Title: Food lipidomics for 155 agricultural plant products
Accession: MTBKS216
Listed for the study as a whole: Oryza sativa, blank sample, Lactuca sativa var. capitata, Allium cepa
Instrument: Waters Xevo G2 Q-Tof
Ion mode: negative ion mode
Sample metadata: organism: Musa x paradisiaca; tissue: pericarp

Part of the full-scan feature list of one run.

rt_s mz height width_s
682 231.934 2.2e2 3
682 107.025 3.2e2 2
682 144.921 4.0e2 2
682 101.932 4.3e2 2
682 697.469 2.3e2 2
683 320.716 6.2e2 4
683 199.807 2.0e2 1
683 146.966 6.5e2 1
683 324.706 4.1e2 3
683 148.052 2.7e2 3
683 137.009 2.6e2 3
683 182.837 1.8e2 1
683 255.824 4.9e2 1
684 123.056 2.7e2 1
684 219.848 7.7e2 3
684 157.052 2.3e2 2
684 344.196 2.4e2 2
685 146.965 6.1e2 1
685 320.720 5.3e2 3
685 693.440 3.9e2 3
685 695.456 3.3e2 1
685 319.227 2.0e2 3
685 199.806 2.2e2 1
685 318.717 3.1e2 4
686 197.806 5.6e2 3
686 124.051 1.9e2 1
687 123.056 2.0e2 3
687 195.812 7.7e2 1
687 320.718 4.9e2 7
687 148.047 6.1e2 2
687 158.891 2.2e2 1
687 324.709 2.0e2 3
688 669.452 6.4e2 4
688 199.806 4.2e2 3
688 318.718 2.7e2 4
688 159.898 2.1e2 2
689 197.811 4.6e2 3
689 101.934 4.3e2 1
689 134.038 3.7e2 2
689 319.230 2.8e2 2
690 148.050 2.3e2 3
690 231.934 1.8e2 2
690 219.844 4.8e2 2
690 134.896 3.8e2 2
690 187.941 2.7e2 6
690 221.843 5.2e2 2
690 322.715 6.0e2 3
690 734.455 1.8e2 2
691 146.966 3.1e2 3
691 121.043 2.3e2 1
691 255.824 2.1e2 2
691 157.932 2.5e2 1
691 160.841 3.3e2 2
691 300.199 2.0e2 3
692 671.458 5.0e2 2
692 107.025 3.0e2 3
692 123.056 2.0e2 2
692 430.628 2.0e2 2
692 245.947 1.9e2 3
692 324.717 3.0e2 3
692 693.450 1.9e2 3
693 169.878 2.8e2 2
693 121.038 2.2e2 3
693 696.467 3.0e2 2
693 119.948 1.9e2 2
693 134.040 2.5e2 2
693 319.223 1.9e2 4
694 197.809 4.9e2 4
694 219.843 3.8e2 3
694 130.041 2.7e2 3
694 670.454 2.4e2 2
694 671.470 7.1e2 2
694 146.879 3.0e2 3
694 201.958 2.4e2 5
695 180.862 3.9e2 2
695 142.884 3.0e2 2
695 318.720 1.8e2 2
695 693.446 2.2e2 2
696 182.839 2.7e2 3
696 221.845 4.6e2 1
696 697.470 3.6e2 5
696 136.048 3.2e2 2
696 732.449 2.0e2 1
696 199.804 3.6e2 4
696 106.038 3.1e2 2
697 695.468 4.4e2 2
697 221.841 2.8e2 3
697 124.050 2.8e2 3
697 137.028 1.8e2 1
697 494.090 3.1e2 2
698 673.474 4.1e2 3
698 672.467 5.0e2 3
698 322.712 7.4e2 3
699 671.469 7.8e2 4
699 299.203 7.4e2 2
699 197.808 5.4e2 3
699 137.037 4.5e2 1
699 142.878 4.1e2 2
699 320.717 6.0e2 3
700 936.914 2.1e2 1
700 485.280 4.7e2 2
700 106.039 3.1e2 1
700 159.892 2.3e2 3
700 255.825 2.6e2 3
700 107.025 4.6e2 2
700 672.472 3.1e2 2
701 695.459 3.0e2 2
701 146.966 4.6e2 7
701 142.883 4.4e2 2
701 320.716 4.4e2 2
701 109.040 5.8e2 6
701 697.478 3.2e2 2
701 129.932 2.2e2 1
702 324.704 2.3e2 2
702 134.894 1.8e2 3
702 299.205 6.7e2 3
703 231.936 2.3e2 2
703 144.879 5.6e2 2
704 936.917 6.0e2 5
704 322.710 6.5e2 3
704 299.197 6.3e2 2
705 121.037 5.1e2 1
705 146.880 2.5e2 2
705 195.812 4.5e2 3
705 146.965 4.5e2 2
705 133.016 2.3e2 2
705 670.458 1.9e2 3
705 935.914 6.9e2 6
705 144.883 2.9e2 2
705 106.042 2.3e2 2
706 221.842 4.9e2 3
706 102.933 1.9e2 2
706 673.472 2.0e2 2
706 142.882 2.3e2 2
706 201.953 2.0e2 3
707 136.052 2.0e2 2
707 195.808 3.9e2 6
707 119.027 2.1e2 1
707 181.935 2.5e2 1
707 133.042 2.0e2 3
708 144.880 7.0e2 2
708 485.280 2.2e2 2
708 257.817 2.4e2 3
709 142.880 4.7e2 5
709 492.107 2.8e2 2
709 255.822 2.2e2 3
709 134.896 1.9e2 1
709 158.973 7.9e2 2
709 146.970 4.1e2 3
709 134.035 2.1e2 2
709 136.050 2.0e2 2
710 187.941 3.6e2 2
710 935.918 3.3e2 1
710 160.842 2.2e2 2
710 430.625 2.0e2 3
710 101.933 2.2e2 2
710 144.876 3.3e2 3
710 299.198 7.1e2 2
711 697.484 3.1e2 3
711 693.450 2.7e2 2
711 935.888 2.9e2 1
711 695.468 2.1e2 4
711 146.973 4.6e2 2
711 123.059 2.2e2 3
712 130.993 1.8e2 3
712 324.719 2.3e2 5
712 106.041 2.3e2 2
712 142.883 4.6e2 2
712 318.717 2.3e2 4
713 297.868 2.2e2 2
713 121.038 2.3e2 3
713 215.094 2.2e2 3
713 160.892 2.0e2 1
714 669.455 7.9e2 4
714 182.838 2.4e2 5
714 670.429 2.6e2 3
714 697.480 5.2e2 1
714 148.050 2.2e2 4
715 138.021 3.8e2 1
715 320.716 6.1e2 6
715 125.031 3.2e2 3
715 139.007 2.2e2 2
715 219.845 5.5e2 5
716 199.808 4.2e2 1
716 255.818 3.7e2 3
716 159.974 2.1e2 2
716 162.841 2.0e2 2
716 195.808 6.2e2 4
716 146.965 5.1e2 4
716 122.037 1.8e2 1
716 216.880 1.9e2 2
717 221.843 3.5e2 7
717 670.447 2.1e2 3
717 299.202 6.9e2 3
717 123.054 3.1e2 2
717 257.820 2.4e2 5
718 219.842 3.0e2 2
718 144.879 6.7e2 3
718 322.718 6.1e2 5
718 142.881 4.0e2 6
718 672.474 3.4e2 2
718 695.475 2.6e2 3
718 318.719 2.2e2 3
718 672.463 3.8e2 4
719 187.940 3.5e2 3
719 157.931 2.0e2 3
719 106.040 3.2e2 5
719 231.932 2.9e2 2
719 134.033 2.9e2 3
719 107.023 2.8e2 1
720 199.798 2.8e2 2
720 344.189 3.3e2 2
720 195.811 6.6e2 3
720 201.955 3.6e2 2
721 139.010 2.1e2 3
721 673.483 3.7e2 2
721 670.456 3.8e2 4
721 695.464 2.7e2 5
722 124.051 3.2e2 2
722 255.824 2.7e2 3
722 697.484 2.6e2 2
723 144.882 4.8e2 4
723 261.886 3.1e2 1
723 324.715 5.7e2 2
723 377.267 4.6e2 2
723 672.483 3.7e2 2
723 288.757 3.4e2 2
723 136.052 2.1e2 2
724 199.804 4.2e2 5
724 319.223 3.7e2 1
724 133.014 1.8e2 1
724 320.718 7.2e2 3
724 180.859 2.4e2 1
724 144.879 6.7e2 5
725 670.463 6.2e2 2
725 672.464 2.8e2 2
725 146.968 5.2e2 3
725 159.892 1.8e2 5
725 138.999 4.2e2 2
725 181.935 2.1e2 2
726 119.947 3.3e2 1
726 115.918 2.3e2 1
726 324.714 3.1e2 3
726 123.055 2.5e2 2
727 255.823 2.6e2 3
727 693.443 2.2e2 3
727 106.041 3.1e2 2
728 195.813 6.0e2 2
728 261.892 2.6e2 4
728 134.036 1.9e2 1
728 197.807 7.6e2 3
728 162.845 3.0e2 2
728 136.052 4.4e2 1
728 257.818 2.6e2 1
728 119.947 2.4e2 3
728 485.286 4.0e2 2
729 320.717 7.6e2 6
729 231.932 6.1e2 1
729 286.750 1.8e2 2
729 142.881 4.2e2 4
729 243.902 2.4e2 3
729 199.808 3.4e2 2
730 182.835 5.7e2 2
730 255.817 3.5e2 2
731 257.819 2.5e2 3
731 146.965 6.4e2 2
731 221.839 3.8e2 2
731 139.005 1.9e2 5
732 162.888 6.7e2 2
732 123.058 3.2e2 2
732 111.019 3.1e2 3
732 101.933 1.9e2 5
732 197.811 5.4e2 3
732 299.203 6.8e2 5
732 201.953 2.4e2 1
732 319.225 2.3e2 5
732 148.050 2.0e2 3
732 699.498 2.4e2 3
732 136.050 1.8e2 2
733 144.881 7.0e2 6
733 673.464 1.9e2 2
733 157.932 2.7e2 2
734 142.883 3.6e2 7
734 119.946 2.8e2 3
734 189.862 1.9e2 3
734 221.842 3.3e2 2
734 127.048 2.8e2 3
734 257.814 2.5e2 2
734 148.055 2.1e2 3
735 162.895 1.8e2 3
735 299.197 6.7e2 6
735 693.459 2.2e2 2
736 124.051 2.5e2 3
736 255.825 2.2e2 2
736 159.979 6.3e2 2
736 428.631 2.1e2 2
736 669.455 4.0e2 2
736 697.475 1.8e2 3
737 127.054 3.6e2 3
737 672.465 3.4e2 3
737 320.717 3.6e2 5
737 162.894 2.3e2 2
737 671.466 5.9e2 3
737 187.942 3.2e2 2
738 695.468 6.1e2 2
738 158.891 2.6e2 1
738 299.206 7.2e2 2
738 221.843 3.4e2 2
738 231.926 2.4e2 2
738 673.470 3.5e2 2
739 219.842 2.8e2 2
739 159.895 5.5e2 2
739 124.051 2.3e2 2
739 756.437 2.5e2 2
740 123.055 4.9e2 1
740 162.896 4.1e2 1
740 324.712 3.4e2 4
740 695.452 3.3e2 2
740 106.039 2.2e2 3
740 146.964 6.8e2 1
740 319.230 3.1e2 2
741 197.806 5.2e2 2
741 136.048 3.1e2 2
741 734.464 1.9e2 1
741 142.882 4.0e2 5
741 157.934 2.0e2 3
742 169.877 3.6e2 2
742 754.433 2.2e2 3
742 162.841 2.0e2 2
742 137.007 1.8e2 1
742 144.881 7.1e2 5
742 320.713 3.2e2 2
742 182.837 4.1e2 4
742 177.858 2.8e2 2
742 121.037 2.6e2 2
742 101.934 1.8e2 3
742 318.720 4.0e2 3
742 133.017 2.4e2 2
743 669.449 7.7e2 5
743 146.968 4.0e2 2
743 219.844 4.0e2 3
743 136.052 3.1e2 1
743 322.714 6.0e2 5
743 245.950 2.3e2 2
743 300.201 4.2e2 3
743 695.459 3.8e2 3
743 123.058 2.1e2 3
744 197.806 5.1e2 2
744 159.975 2.4e2 3
744 139.009 3.2e2 2
745 320.718 5.6e2 2
745 122.033 1.9e2 3
745 107.025 2.5e2 1
745 494.111 2.1e2 2
745 318.718 3.1e2 2
745 699.504 2.4e2 2
745 695.477 1.8e2 3
746 697.468 2.9e2 3
746 693.453 3.0e2 1
747 324.719 3.5e2 2
747 320.720 4.3e2 3
747 286.757 2.2e2 3
747 148.048 2.1e2 2
748 150.066 4.2e2 2
748 320.711 4.1e2 3
748 672.460 3.3e2 3
748 221.843 5.8e2 2
748 734.456 2.9e2 3
748 123.056 2.2e2 5
748 670.458 5.0e2 2
748 300.208 1.8e2 3
749 134.895 4.4e2 1
749 257.817 1.8e2 4
749 299.194 5.4e2 3
749 219.845 5.3e2 2
749 695.462 3.9e2 3
749 693.431 2.1e2 2
749 231.934 4.0e2 3
749 430.627 2.0e2 5
750 293.181 2.6e2 2
750 146.968 6.4e2 5
750 221.841 3.6e2 3
750 144.057 2.0e2 1
751 187.939 2.0e2 3
751 257.822 1.9e2 3
751 669.458 5.6e2 4
752 162.892 2.2e2 2
752 226.895 2.1e2 3
752 672.460 2.0e2 3
752 672.480 2.6e2 5
752 159.979 2.5e2 3
753 231.934 2.8e2 1
753 139.006 2.0e2 3
753 107.024 1.8e2 2
753 120.056 3.4e2 2
753 300.205 5.7e2 1
753 142.882 4.9e2 2
754 695.469 3.6e2 2
754 221.842 3.4e2 3
754 670.436 2.1e2 4
